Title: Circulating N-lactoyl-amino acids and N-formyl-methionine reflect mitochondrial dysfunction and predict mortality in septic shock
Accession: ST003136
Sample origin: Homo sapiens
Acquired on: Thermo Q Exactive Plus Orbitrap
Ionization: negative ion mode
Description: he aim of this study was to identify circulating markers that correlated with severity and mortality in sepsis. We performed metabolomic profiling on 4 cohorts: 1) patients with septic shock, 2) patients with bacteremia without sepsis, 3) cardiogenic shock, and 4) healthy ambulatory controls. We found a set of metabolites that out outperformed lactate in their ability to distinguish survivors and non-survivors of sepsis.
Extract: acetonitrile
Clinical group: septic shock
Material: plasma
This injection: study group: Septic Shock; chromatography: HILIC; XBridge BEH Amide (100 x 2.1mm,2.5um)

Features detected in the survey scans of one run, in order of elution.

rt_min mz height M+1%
4.53 252.979 3.0e4 -
4.55 130.051 7.1e5 5
4.55 206.003 3.7e5 -
4.55 74.025 3.7e5 -
4.55 199.059 1.4e5 -
4.55 208.000 1.2e5 -
4.55 239.093 9.4e4 -
4.55 235.063 8.5e4 -
4.55 173.994 7.9e4 -
4.55 200.043 6.1e4 -
4.55 311.116 5.5e4 -
4.55 176.057 4.0e4 -
4.55 141.011 3.6e4 -
4.55 185.022 3.6e4 -
4.57 142.051 4.3e5 8
4.57 145.014 2.6e5 -
4.57 279.089 2.5e5 -
4.57 230.047 2.1e5 -
4.57 124.002 2.0e5 -
4.57 369.134 1.9e5 -
4.57 100.041 1.9e5 -
4.57 146.046 1.7e5 -
4.57 188.036 1.5e5 -
4.57 203.037 1.0e5 -
4.57 159.011 9.5e4 -
4.57 319.077 8.4e4 -
4.57 176.994 8.2e4 -
4.57 365.120 8.0e4 -
4.57 233.021 6.7e4 -
4.57 173.026 6.4e4 -
4.57 278.093 6.3e4 -
4.57 300.112 5.3e4 -
4.57 247.063 5.2e4 -
4.57 149.041 3.9e4 -
4.57 340.125 3.4e4 -
4.59 102.020 4.5e5 -
4.59 213.114 2.5e5 -
4.59 307.084 2.2e5 15
4.59 339.111 1.5e5 -
4.59 223.009 1.3e5 -
4.59 263.058 9.8e4 -
4.59 122.025 9.5e4 -
4.59 120.997 6.9e4 -
4.59 318.997 5.3e4 -
4.59 338.114 4.4e4 -
4.59 265.070 4.1e4 -
4.59 119.031 3.9e4 -
4.61 434.021 3.1e5 14
4.61 222.099 2.1e5 -
4.61 211.098 2.0e5 -
4.61 451.988 1.8e5 17
4.61 82.030 1.6e5 -
4.61 543.080 7.0e4 -
4.61 193.035 5.8e4 -
4.61 498.014 5.6e4 -
4.61 132.997 5.4e4 -
4.61 372.021 4.0e4 -
4.61 123.902 3.6e4 -
4.61 322.115 3.5e4 -
4.61 515.094 3.5e4 -
4.61 262.062 3.1e4 -
4.63 539.139 6.8e5 25
4.63 430.005 6.4e5 16
4.63 412.039 6.4e5 17
4.63 437.035 3.6e5 18
4.63 157.026 3.1e5 -
4.63 410.060 3.0e5 15
4.63 316.051 3.0e5 -
4.63 319.021 2.4e5 -
4.63 368.049 2.3e5 18
4.63 171.041 2.3e5 -
4.63 113.036 2.1e5 -
4.63 393.045 1.3e5 41
4.63 789.065 1.3e5 -
4.63 168.013 1.3e5 -
4.63 299.099 1.1e5 -
4.63 302.661 1.0e5 -
4.63 811.047 9.8e4 -
4.63 110.007 9.3e4 -
4.63 206.082 8.5e4 -
4.63 208.006 8.0e4 -
4.63 113.061 7.8e4 -
4.63 318.013 7.5e4 -
4.63 211.002 6.9e4 -
4.63 306.088 6.5e4 -
4.63 745.075 6.3e4 -
4.63 440.034 6.3e4 -
4.63 259.013 6.2e4 -
4.63 435.151 6.2e4 -
4.63 431.985 5.1e4 -
4.63 296.099 5.1e4 -
4.63 282.067 5.1e4 -
4.63 366.034 5.1e4 -
4.63 303.669 5.1e4 -
4.63 147.066 4.9e4 -
4.63 365.135 4.7e4 -
4.63 324.060 3.7e4 -
4.63 150.002 3.5e4 -
4.63 307.067 3.1e4 -
4.65 326.125 6.0e5 17
4.65 282.034 3.0e5 -
4.65 212.003 2.5e5 -
4.65 332.145 1.8e5 -
4.65 325.077 1.8e5 -
4.65 124.023 1.7e5 -
4.65 511.108 1.6e5 -
4.65 195.035 1.5e5 -
4.65 324.094 1.4e5 -
4.65 173.057 1.2e5 -
4.65 205.053 1.2e5 -
4.65 331.071 1.1e5 -
4.65 163.009 9.0e4 -
4.65 282.083 7.2e4 -
4.65 123.997 6.8e4 -
4.65 476.032 6.6e4 -
4.65 197.082 6.2e4 -
4.65 874.153 6.0e4 -
4.65 153.997 5.4e4 -
4.65 282.135 5.2e4 -
4.65 215.044 4.8e4 -
4.65 98.007 4.6e4 -
4.65 306.049 4.3e4 -
4.65 301.060 4.2e4 -
4.65 192.088 3.7e4 -
4.65 324.081 3.7e4 -
4.65 215.104 3.2e4 -
4.65 115.021 3.1e4 -
4.67 416.011 4.6e5 13
4.67 202.109 2.4e5 -
4.67 198.114 1.5e5 -
4.67 102.056 1.5e5 -
4.67 152.049 1.1e5 -
4.67 217.119 7.2e4 -
4.67 141.067 6.9e4 -
4.67 135.030 5.8e4 -
4.67 132.030 5.1e4 -
4.67 178.072 5.0e4 -
4.69 339.056 1.4e5 -
4.69 453.985 6.1e4 -
4.71 74.025 1.2e5 -
4.71 599.050 1.0e5 -
4.71 330.040 9.3e4 -
4.71 490.073 8.2e4 -
4.71 266.014 6.1e4 -
4.73 277.074 3.5e5 -
4.73 811.824 3.0e5 -
4.73 577.068 2.9e5 26
4.73 280.084 2.9e5 -
4.73 204.014 2.7e5 -
4.73 276.077 9.7e4 -
4.73 142.087 8.4e4 -
4.73 297.949 5.8e4 -
4.73 533.078 5.7e4 -
4.73 408.132 5.4e4 -
4.73 338.060 4.3e4 -
4.73 156.001 3.7e4 -
4.73 153.017 3.6e4 -
4.73 259.060 3.4e4 -
4.75 226.058 3.0e5 -
4.75 283.078 1.2e5 -
4.75 403.122 1.2e5 -
4.75 199.098 9.8e4 -
4.75 504.133 7.6e4 -
4.75 201.113 6.4e4 -
4.75 471.079 5.7e4 -
4.75 332.080 4.9e4 -
4.75 297.146 4.8e4 -
4.75 106.044 4.6e4 -
4.75 94.005 3.5e4 -
4.75 173.093 3.1e4 -
4.77 468.171 6.9e5 15
4.77 82.954 6.0e5 -
4.77 222.135 5.2e5 8
4.77 214.102 2.3e5 -
4.77 122.000 2.2e5 -
4.77 343.188 1.5e5 -
4.77 322.066 1.3e5 -
4.77 166.003 1.2e5 -
4.77 673.193 1.2e5 -
4.77 107.050 6.6e4 -
4.77 373.044 4.9e4 -
4.77 305.039 4.6e4 -
4.77 320.028 3.1e4 -
4.79 385.088 7.3e5 18
4.79 262.070 6.7e5 11
4.79 592.075 6.0e5 20
4.79 365.071 3.6e5 -
4.79 383.123 3.4e5 -
4.79 111.031 3.1e5 -
4.79 112.015 2.7e5 -
4.79 163.040 2.0e5 -
4.79 140.023 1.8e5 -
4.79 590.109 1.6e5 -
4.79 397.116 1.6e5 -
4.79 148.040 1.4e5 -
4.79 146.025 1.4e5 -
4.79 466.206 1.2e5 -
4.79 181.064 9.8e4 -
4.79 319.143 9.2e4 -
4.79 208.062 8.5e4 -
4.79 401.062 7.6e4 -
4.79 588.144 7.6e4 -
4.79 93.035 7.5e4 -
4.79 541.266 6.8e4 -
4.79 278.044 5.4e4 -
4.79 365.090 5.4e4 -
4.79 554.159 5.4e4 -
4.79 236.002 4.6e4 -
4.79 162.023 4.4e4 -
4.79 157.051 4.3e4 -
4.79 245.078 4.0e4 -
4.79 162.056 3.9e4 -
4.79 526.130 3.4e4 -
4.81 239.991 7.4e5 6
4.81 238.025 3.2e5 -
4.81 445.012 2.3e5 -
4.81 403.027 2.0e5 -
4.81 958.886 1.4e5 -
4.81 267.010 1.4e5 -
4.81 797.096 1.2e5 -
4.81 217.083 1.1e5 -
4.81 555.154 1.0e5 -
4.81 118.918 9.6e4 -
4.81 608.048 8.4e4 -
4.81 447.009 8.1e4 -
4.81 119.050 8.0e4 -
4.81 405.105 7.2e4 -
4.81 88.988 5.6e4 -
4.81 284.052 5.4e4 -
4.81 150.056 4.8e4 -
4.81 158.939 4.6e4 -
4.81 370.113 3.9e4 -
4.81 362.096 3.9e4 -
4.81 263.018 3.8e4 -
4.83 264.035 3.4e5 -
4.83 122.025 1.5e5 -
4.83 171.066 1.5e5 -
4.83 202.049 1.2e5 -
4.83 467.091 1.1e5 -
4.83 240.023 1.0e5 -
4.83 182.006 9.8e4 -
4.83 443.047 8.5e4 -
4.83 469.057 5.7e4 -
4.83 460.986 5.5e4 -
4.83 324.073 5.2e4 -
4.83 255.965 4.9e4 -
4.83 181.000 4.2e4 -
4.83 157.037 3.7e4 -
4.83 321.994 3.3e4 -
4.83 192.023 3.1e4 -
4.85 105.019 6.3e5 -
4.85 134.028 4.1e5 -
4.85 326.088 4.0e5 14
4.85 84.951 2.6e5 -
4.85 339.092 2.3e5 -
4.85 534.050 2.2e5 -
4.85 217.038 1.9e5 -
4.85 333.057 1.5e5 -
4.85 278.982 1.5e5 -
4.85 379.069 1.0e5 -
4.85 116.064 7.0e4 -
4.85 165.023 5.3e4 -
4.85 346.038 4.7e4 -
4.85 126.056 3.4e4 -
4.87 296.135 4.9e5 21
4.87 198.075 4.7e5 -
4.87 192.030 4.0e5 -
4.87 136.892 3.6e5 -
4.87 156.053 3.2e5 -
4.87 98.949 2.4e5 -
4.87 208.935 2.2e5 -
4.87 92.928 1.7e5 -
4.87 327.063 1.5e5 -
4.87 386.988 1.5e5 -
4.87 94.925 1.4e5 -
4.87 194.026 1.3e5 -
4.87 345.003 1.1e5 -
4.87 172.958 1.0e5 -
4.87 351.075 9.3e4 -
4.87 194.906 7.7e4 -
4.87 132.868 7.2e4 -
4.87 220.971 6.4e4 -
4.87 175.061 6.1e4 -
4.87 200.986 5.8e4 -
4.87 316.045 5.2e4 -
4.87 122.033 5.1e4 -
4.87 343.995 4.3e4 -
4.87 411.032 4.2e4 -
4.87 227.202 4.1e4 -
4.87 80.917 3.7e4 -
4.89 79.957 6.2e5 -
4.89 181.966 5.5e5 -
4.89 307.047 2.8e5 -
4.89 476.025 2.6e5 -
4.89 144.067 2.3e5 -
4.89 183.963 1.7e5 -
4.89 189.040 1.5e5 -
4.89 185.994 1.4e5 -
4.89 106.041 7.9e4 -
4.89 84.046 7.7e4 -
4.89 137.892 4.8e4 -
4.89 214.049 4.2e4 -
4.89 187.991 4.1e4 -
4.89 163.021 3.2e4 -
4.90 103.040 6.6e5 -
4.90 281.068 6.3e5 6
4.90 418.001 4.4e5 -
4.90 275.032 3.0e5 -
4.90 125.007 2.9e5 -
4.90 227.961 2.9e5 -
4.90 326.110 2.8e5 -
4.90 74.025 2.6e5 -
4.90 543.016 2.6e5 -
4.90 286.978 2.5e5 -
4.90 521.033 2.3e5 -
4.90 564.998 1.8e5 -
4.90 210.039 1.6e5 -
4.90 499.052 1.4e5 -
4.90 119.976 1.3e5 -
4.90 125.004 1.3e5 -
4.90 135.895 1.3e5 -
4.90 328.963 1.1e5 -
4.90 150.017 1.1e5 -
4.90 251.018 9.9e4 -
4.90 174.077 9.8e4 -
4.90 345.097 8.1e4 -
4.90 156.064 7.8e4 -
4.90 433.975 6.9e4 -
4.90 361.007 6.7e4 -
4.90 134.047 6.5e4 -
4.90 191.108 6.0e4 -
4.90 179.108 5.1e4 -
4.92 417.155 3.4e5 -
4.92 164.000 1.3e5 -
4.92 334.095 1.2e5 -
4.92 900.862 1.1e5 -
4.92 223.098 1.0e5 -
4.92 338.110 1.0e5 -
4.92 482.124 1.0e5 -
4.92 353.007 8.5e4 -
4.92 337.095 8.3e4 -
4.92 285.095 7.8e4 -
4.92 328.117 7.3e4 -
4.92 81.953 6.4e4 -
4.92 286.060 6.1e4 -
4.92 349.125 6.0e4 -
4.92 396.120 5.6e4 -
4.92 187.098 5.0e4 -
4.92 306.067 4.9e4 -
4.92 272.063 3.6e4 -
4.92 293.043 3.3e4 -
4.94 206.011 5.4e5 -
4.94 298.160 4.4e5 -
4.94 208.985 2.1e5 -
4.94 211.098 1.9e5 -
4.94 357.110 1.5e5 -
4.94 124.053 1.4e5 -
4.94 435.151 8.7e4 -
4.94 540.134 7.2e4 -
4.94 248.151 6.8e4 -
4.94 196.062 5.8e4 -
4.94 370.017 4.4e4 -
4.94 145.051 4.1e4 -
4.96 121.030 4.6e5 -
4.96 292.072 4.0e5 -
4.96 169.062 2.6e5 -
4.96 334.082 1.2e5 -
4.96 288.014 1.1e5 -
4.96 123.056 4.6e4 -
4.96 132.946 4.1e4 -
4.98 102.056 5.9e5 -
4.98 118.041 3.2e5 -
4.98 299.089 2.4e5 -
4.98 158.119 1.0e5 -
5.00 245.043 6.0e5 -
5.00 116.973 4.1e5 -
5.00 142.051 2.9e5 -
5.00 247.041 2.0e5 -
5.00 193.018 1.8e5 -
5.00 225.077 1.4e5 -
5.00 118.970 1.2e5 -
5.00 287.161 7.3e4 -
5.00 158.989 6.6e4 -
5.00 158.046 5.9e4 -
5.02 360.097 7.3e5 11
5.02 278.062 3.1e5 -
5.02 160.062 2.7e5 -
5.02 261.029 2.7e5 -
5.02 472.203 2.0e5 -
5.02 264.035 2.0e5 -
5.02 439.081 1.2e5 -
5.04 248.072 7.0e5 -
5.04 314.119 6.2e5 -
5.04 291.103 5.9e5 -
5.04 287.052 5.8e5 -
5.04 370.181 5.6e5 -
5.04 187.073 5.4e5 -
5.04 310.091 5.0e5 -
5.04 111.020 3.3e5 -
5.04 314.155 3.0e5 -
